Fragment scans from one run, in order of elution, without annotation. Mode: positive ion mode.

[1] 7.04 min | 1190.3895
strong (>30%): 808.5815 786.5967 1190.3799
medium (5-30%): 809.5834 787.6028 749.5101 184.0726
weak (<5%): 625.5145

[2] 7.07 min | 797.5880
strong (>30%): 786.6005 184.0732
medium (5-30%): 787.6044 749.5084 625.5178 656.5666
weak (<5%): 603.5363 502.3290

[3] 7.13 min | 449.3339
strong (>30%): 449.3363 59.0639

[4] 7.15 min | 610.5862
strong (>30%): 610.5871
medium (5-30%): 59.0636 575.4974
weak (<5%): 534.5278 283.2619 593.5076 338.2793 313.2697 339.2841 337.2702 264.2729 312.2636 341.2945 336.2656 369.3456 314.2743 311.2624 311.2977 516.5223 282.2752 575.5695 340.2975 575.5898 573.4827

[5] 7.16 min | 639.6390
strong (>30%): 639.6396 88.1134
medium (5-30%): 534.5339 264.2671 552.5377
weak (<5%): 516.5258 534.5054 586.6037 340.2778 604.5612

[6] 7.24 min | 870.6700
strong (>30%): 812.6172
medium (5-30%): 870.6699 184.0736

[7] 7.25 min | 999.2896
strong (>30%): 999.2869 982.5698
medium (5-30%): 355.0697 504.1108 964.2734 835.5976 834.5744 353.0330 430.0960 429.0918 356.0668 430.0775 812.6066 282.0511 341.0139 576.5121 354.0498 416.0430 981.5364 281.0492 446.1335
weak (<5%): 371.1041 445.1094 786.5997 342.0236 372.1040 575.5035 520.1412

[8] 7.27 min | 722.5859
strong (>30%): 581.5417
medium (5-30%): 580.5377 579.5343

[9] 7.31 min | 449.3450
strong (>30%): 449.3399 59.0628
weak (<5%): 350.3362

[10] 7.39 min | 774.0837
strong (>30%): 762.5992 763.6005 184.0727 774.0865
medium (5-30%): 725.5058 726.5107 601.5200 185.0768 764.6140 492.3469 602.5223 445.1221 579.5302
weak (<5%): 580.5383 371.0967 355.0693

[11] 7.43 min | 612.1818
strong (>30%): 612.1814
medium (5-30%): 357.0697 355.0711 356.0733
weak (<5%): 281.0511 221.0831 266.9984 402.9859 268.9971 283.0475 223.0835 579.1219 222.0853 282.0502 417.0380 268.0010 491.0557 401.9843 595.1611 147.0652 328.9656 415.0329 327.9698 610.2433 73.0492

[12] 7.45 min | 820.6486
strong (>30%): 762.6006
medium (5-30%): 184.0731

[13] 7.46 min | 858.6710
strong (>30%): 800.6134
medium (5-30%): 184.0726
weak (<5%): 799.5250

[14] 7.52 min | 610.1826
strong (>30%): 610.1834 355.0707
medium (5-30%): 281.0517 266.9993 221.0846 400.9855 575.5033 415.0362
weak (<5%): 577.1224 147.0655 313.2740 489.0552 326.9665 371.1003 337.2728

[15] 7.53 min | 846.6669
strong (>30%): 788.6161
medium (5-30%): 846.6673 184.0733

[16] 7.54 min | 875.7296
strong (>30%): 788.6162
medium (5-30%): 184.0732

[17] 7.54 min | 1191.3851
strong (>30%): 1191.3948 810.5992 784.5850
medium (5-30%): 811.5964 785.5928 808.5898 809.5857 751.5281
weak (<5%): 788.6155 813.6008 807.6514 762.6074 786.5944 782.5829

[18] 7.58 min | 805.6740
strong (>30%): 143.1541 184.0729
medium (5-30%): 386.2751 385.2760 664.5729 414.2698 421.3250 746.4827 420.3267 413.2644 622.4934 788.6164 643.6367 415.2726 746.6059 143.1181 747.6166
weak (<5%): 800.6187 622.4721 623.6157

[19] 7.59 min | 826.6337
strong (>30%): 826.6243
medium (5-30%): 767.4942 184.0732
weak (<5%): 162.9566

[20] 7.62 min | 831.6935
strong (>30%): 831.6899
medium (5-30%): 184.0738 773.6271
weak (<5%): 465.3462 772.4942 648.5029 810.5947 669.6592 651.6299 575.4236 603.5281

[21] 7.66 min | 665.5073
strong (>30%): 665.5057
medium (5-30%): 609.3986 553.3353 497.2720 496.2715
weak (<5%): 552.3320 608.3982 441.2151 440.2057 566.5617 630.5437 384.1461

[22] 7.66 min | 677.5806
strong (>30%): 677.5820
medium (5-30%): 59.0631
weak (<5%): 579.5340 383.3311

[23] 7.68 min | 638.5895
strong (>30%): 603.5269
medium (5-30%): 339.2849 340.2945 338.2794 621.5377 341.2960 337.2732
weak (<5%): 311.2962 283.2643

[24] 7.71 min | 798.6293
strong (>30%): 798.6328
medium (5-30%): 391.2835 184.0725
weak (<5%): 149.0238 657.5833 279.1602 786.5981 781.6014 739.4637 167.0340 788.6089 408.3139 577.5159 780.6771

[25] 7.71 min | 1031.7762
strong (>30%): 641.5117 1031.7649
medium (5-30%): 413.2651

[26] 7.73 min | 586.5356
strong (>30%): 551.4995 313.2741
weak (<5%): 549.7610 239.2442

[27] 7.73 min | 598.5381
strong (>30%): 563.5010 598.5400
medium (5-30%): 339.2938 313.2723 299.2587 325.2693

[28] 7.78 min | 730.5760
strong (>30%): 730.5740
medium (5-30%): 339.2876 589.5549 392.2913
weak (<5%): 311.2531 184.0701 419.2523 420.3160 670.4542 728.2495 728.3904 313.2802 307.2979

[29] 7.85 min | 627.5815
strong (>30%): 59.0635
medium (5-30%): 413.2587 356.3271 264.2350 237.1206

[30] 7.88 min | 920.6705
strong (>30%): 920.6733 579.5350 835.6648
medium (5-30%): 776.5902 591.4975 629.4775 589.4793 869.7271
weak (<5%): 885.7094 613.4876 885.7468 652.6081 575.5146 903.7499

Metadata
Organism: Mus musculus
Sample: enos background: +/+; health: diabetic; material: plasma; genotype: db/db
Dataset: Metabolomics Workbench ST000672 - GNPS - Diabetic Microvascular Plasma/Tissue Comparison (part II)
